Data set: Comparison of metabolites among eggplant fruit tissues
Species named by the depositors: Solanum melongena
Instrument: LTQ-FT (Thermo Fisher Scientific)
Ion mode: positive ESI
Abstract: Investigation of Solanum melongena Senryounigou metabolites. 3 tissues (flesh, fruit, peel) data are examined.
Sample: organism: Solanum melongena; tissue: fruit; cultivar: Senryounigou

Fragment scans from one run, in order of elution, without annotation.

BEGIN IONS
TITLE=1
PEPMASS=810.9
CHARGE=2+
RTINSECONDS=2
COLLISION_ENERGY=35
666.0 14
666.9 6
680.1 63
681.1 13
722.6 19
727.6 7
736.6 100
737.5 21
788.2 16
793.8 6
1065.4 6
1164.6 26
1165.6 11
1221.7 9
END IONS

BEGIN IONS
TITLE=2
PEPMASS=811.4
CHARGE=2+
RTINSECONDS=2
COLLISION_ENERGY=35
666.1 15
680.1 54
681.1 10
722.6 15
727.7 7
736.7 100
737.5 18
788.1 16
793.6 11
1065.5 9
1164.6 22
1165.6 12
1221.6 9
1222.6 7
END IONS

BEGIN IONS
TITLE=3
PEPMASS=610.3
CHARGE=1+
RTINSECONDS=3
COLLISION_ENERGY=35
195.2 15
236.2 7
365.3 13
366.4 5
368.2 14
396.4 6
397.3 100
398.3 29
436.3 10
448.3 96
449.3 31
450.3 5
577.4 23
578.4 6
END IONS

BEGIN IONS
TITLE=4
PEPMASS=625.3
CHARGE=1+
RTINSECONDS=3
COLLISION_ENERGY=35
195.2 5
363.4 3
381.4 7
395.3 24
396.3 5
411.3 5
413.2 49
414.3 10
448.2 4
593.5 15
594.4 6
607.4 100
608.4 35
609.4 5
END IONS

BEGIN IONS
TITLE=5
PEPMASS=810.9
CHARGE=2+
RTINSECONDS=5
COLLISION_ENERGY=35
666.2 18
679.8 43
680.6 38
722.6 14
736.6 100
737.5 19
787.9 7
788.8 7
793.2 10
994.5 8
1065.5 7
1164.5 19
1165.6 13
1221.6 7
END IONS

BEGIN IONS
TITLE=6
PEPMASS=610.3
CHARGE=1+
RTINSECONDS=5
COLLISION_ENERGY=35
195.1 12
236.2 8
365.3 10
366.3 5
368.3 10
397.3 100
398.3 23
436.2 13
437.2 3
448.3 87
449.3 24
450.3 3
577.3 19
578.3 7
END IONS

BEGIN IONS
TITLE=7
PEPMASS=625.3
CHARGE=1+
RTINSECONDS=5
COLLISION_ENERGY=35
195.2 3
381.3 13
395.2 15
396.4 3
411.3 4
412.3 4
413.3 55
414.3 14
448.3 4
575.8 3
593.2 15
607.4 100
608.4 39
609.4 3
END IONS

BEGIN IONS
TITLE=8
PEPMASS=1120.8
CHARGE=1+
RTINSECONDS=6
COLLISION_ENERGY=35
570.8 13
665.3 35
666.4 46
835.7 5
893.0 14
893.7 4
1043.4 7
1044.5 31
1045.5 10
1084.6 34
1087.8 7
1101.3 21
1102.4 100
1103.8 8
END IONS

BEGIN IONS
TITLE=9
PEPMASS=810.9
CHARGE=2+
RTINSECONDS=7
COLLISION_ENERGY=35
666.3 22
680.0 92
681.0 29
722.8 34
736.4 99
737.1 100
788.0 25
788.6 19
793.7 10
1065.5 15
1066.6 11
1164.6 36
1165.6 20
1221.6 12
END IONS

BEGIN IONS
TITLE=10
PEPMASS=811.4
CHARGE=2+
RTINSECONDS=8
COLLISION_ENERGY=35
666.0 16
679.8 30
680.6 39
722.6 15
727.8 7
736.7 100
737.6 21
788.1 14
789.1 5
793.2 7
1065.5 8
1164.6 16
1165.6 12
1221.6 9
END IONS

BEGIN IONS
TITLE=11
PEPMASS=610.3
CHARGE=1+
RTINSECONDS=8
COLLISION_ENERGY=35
195.0 15
236.3 8
365.2 12
366.2 5
368.2 13
395.2 4
397.2 100
398.4 21
436.2 13
448.2 94
449.3 24
577.4 24
578.4 6
592.3 5
END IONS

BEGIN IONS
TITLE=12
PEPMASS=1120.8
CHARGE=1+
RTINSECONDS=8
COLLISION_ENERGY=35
571.0 18
647.5 8
665.4 32
666.4 36
667.4 13
892.4 11
893.5 12
1044.5 61
1084.3 11
1084.9 14
1099.7 7
1101.5 17
1102.5 100
1103.6 11
END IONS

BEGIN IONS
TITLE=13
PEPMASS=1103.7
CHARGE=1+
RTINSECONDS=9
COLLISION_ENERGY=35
339.3 7
485.3 11
486.3 12
607.3 12
647.3 21
665.3 100
666.3 29
667.3 8
834.4 10
892.4 14
1043.5 32
1044.5 14
1083.6 20
1084.6 8
END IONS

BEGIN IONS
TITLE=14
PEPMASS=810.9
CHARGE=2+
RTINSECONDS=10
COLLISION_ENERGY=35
666.1 16
680.1 54
681.1 13
722.4 7
723.1 9
736.6 100
737.6 18
788.1 16
793.2 6
1065.4 7
1164.6 19
1165.6 9
1221.6 8
1222.7 8
END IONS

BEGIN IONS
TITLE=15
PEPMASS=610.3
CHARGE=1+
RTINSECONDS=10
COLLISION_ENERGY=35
195.2 17
224.3 4
236.3 8
365.2 12
366.2 5
368.2 10
396.6 10
397.3 100
398.3 18
436.3 11
448.3 98
449.3 23
577.3 25
578.4 7
END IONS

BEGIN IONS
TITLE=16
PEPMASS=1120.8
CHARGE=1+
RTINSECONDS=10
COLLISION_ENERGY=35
570.8 15
665.4 43
666.5 53
892.7 7
893.4 13
971.5 6
1043.5 9
1044.4 38
1045.6 4
1084.6 26
1094.3 8
1100.9 7
1101.6 19
1102.6 100
END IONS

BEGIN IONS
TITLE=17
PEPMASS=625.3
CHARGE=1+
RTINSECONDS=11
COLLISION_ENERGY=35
195.3 4
353.2 2
381.3 6
395.3 17
396.4 11
411.4 8
413.3 55
414.3 10
448.4 5
593.3 15
594.3 10
607.3 100
608.3 42
609.3 3
END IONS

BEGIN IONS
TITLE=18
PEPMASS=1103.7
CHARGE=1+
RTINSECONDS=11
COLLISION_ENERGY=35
485.4 16
486.3 11
607.4 10
647.3 23
665.3 100
666.4 49
891.6 8
892.4 14
893.5 10
1043.5 42
1044.5 19
1045.5 9
1083.6 23
1084.6 14
END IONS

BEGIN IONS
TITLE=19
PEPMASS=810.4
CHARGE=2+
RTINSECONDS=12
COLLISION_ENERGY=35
666.1 15
680.1 54
681.0 13
722.4 9
723.1 10
736.6 100
737.6 15
788.0 15
788.9 6
793.6 9
1065.5 7
1164.6 19
1165.6 12
1221.6 10
END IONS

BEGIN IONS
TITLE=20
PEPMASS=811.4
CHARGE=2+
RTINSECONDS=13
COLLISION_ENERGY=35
666.2 24
680.1 98
681.2 20
722.4 10
723.3 13
736.4 87
737.1 100
788.1 29
789.0 9
793.3 15
1065.6 11
1164.5 34
1165.6 22
1221.6 13
END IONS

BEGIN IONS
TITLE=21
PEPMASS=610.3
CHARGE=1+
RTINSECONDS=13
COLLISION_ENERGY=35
195.1 13
236.3 11
365.4 15
366.3 6
368.2 11
396.4 7
397.2 100
398.3 30
399.4 5
436.3 13
448.3 97
449.3 21
577.4 27
578.5 9
END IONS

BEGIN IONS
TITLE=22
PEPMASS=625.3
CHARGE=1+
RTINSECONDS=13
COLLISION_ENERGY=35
195.0 5
381.2 8
382.3 3
395.3 18
396.2 3
411.3 5
412.3 4
413.3 54
414.3 14
593.3 9
594.4 5
607.4 100
608.3 32
609.4 3
END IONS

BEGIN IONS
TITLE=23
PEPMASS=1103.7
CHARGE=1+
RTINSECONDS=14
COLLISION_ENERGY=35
339.3 7
485.3 15
486.4 13
607.4 8
647.5 21
648.4 8
665.3 100
666.3 33
667.3 10
892.5 11
1043.5 36
1044.5 23
1083.7 22
1084.7 16
END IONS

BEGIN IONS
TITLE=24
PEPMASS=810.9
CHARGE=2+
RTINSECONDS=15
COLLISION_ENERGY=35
666.2 37
680.1 100
681.1 18
722.4 14
723.2 21
727.7 12
736.4 96
737.1 90
788.2 26
1065.4 15
1164.6 32
1165.7 18
1221.5 13
1222.6 14
END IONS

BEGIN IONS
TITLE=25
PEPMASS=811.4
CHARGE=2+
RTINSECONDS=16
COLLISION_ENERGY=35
666.2 26
680.1 95
681.1 20
722.7 23
736.4 97
737.1 100
738.0 10
787.9 23
788.7 20
1065.6 13
1164.6 37
1165.6 20
1221.6 10
1222.5 10
END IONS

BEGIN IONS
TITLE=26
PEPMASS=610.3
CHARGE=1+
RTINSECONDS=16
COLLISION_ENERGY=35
195.1 16
224.2 4
236.2 8
365.2 10
366.4 5
368.2 13
396.5 8
397.3 100
398.3 27
436.2 16
448.3 100
449.3 25
577.3 23
578.4 7
END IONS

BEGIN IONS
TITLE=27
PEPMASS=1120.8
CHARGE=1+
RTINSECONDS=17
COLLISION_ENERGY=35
620.4 5
648.4 6
665.4 26
666.4 31
667.4 9
860.4 8
892.5 16
893.5 12
1044.5 45
1084.6 31
1093.8 5
1101.5 11
1102.5 100
1103.3 5
END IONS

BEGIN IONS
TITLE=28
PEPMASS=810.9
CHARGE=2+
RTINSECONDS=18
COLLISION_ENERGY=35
666.0 17
666.6 14
680.1 92
681.0 19
722.7 20
736.4 84
737.1 100
738.1 10
788.1 21
793.2 12
1065.5 13
1164.6 30
1165.6 16
1221.6 13
END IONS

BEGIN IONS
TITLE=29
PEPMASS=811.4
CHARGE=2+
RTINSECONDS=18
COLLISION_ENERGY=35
666.1 14
679.8 35
680.6 30
722.7 19
736.6 100
737.6 18
787.8 12
788.7 12
793.6 8
994.5 6
1065.6 9
1164.6 21
1165.6 11
1221.6 7
END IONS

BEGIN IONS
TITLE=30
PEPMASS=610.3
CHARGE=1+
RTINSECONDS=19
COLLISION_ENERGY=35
195.1 15
236.2 7
365.3 13
366.3 5
368.3 11
395.3 3
397.3 100
398.3 25
436.2 13
448.3 93
449.3 23
450.4 4
577.3 25
578.3 7
END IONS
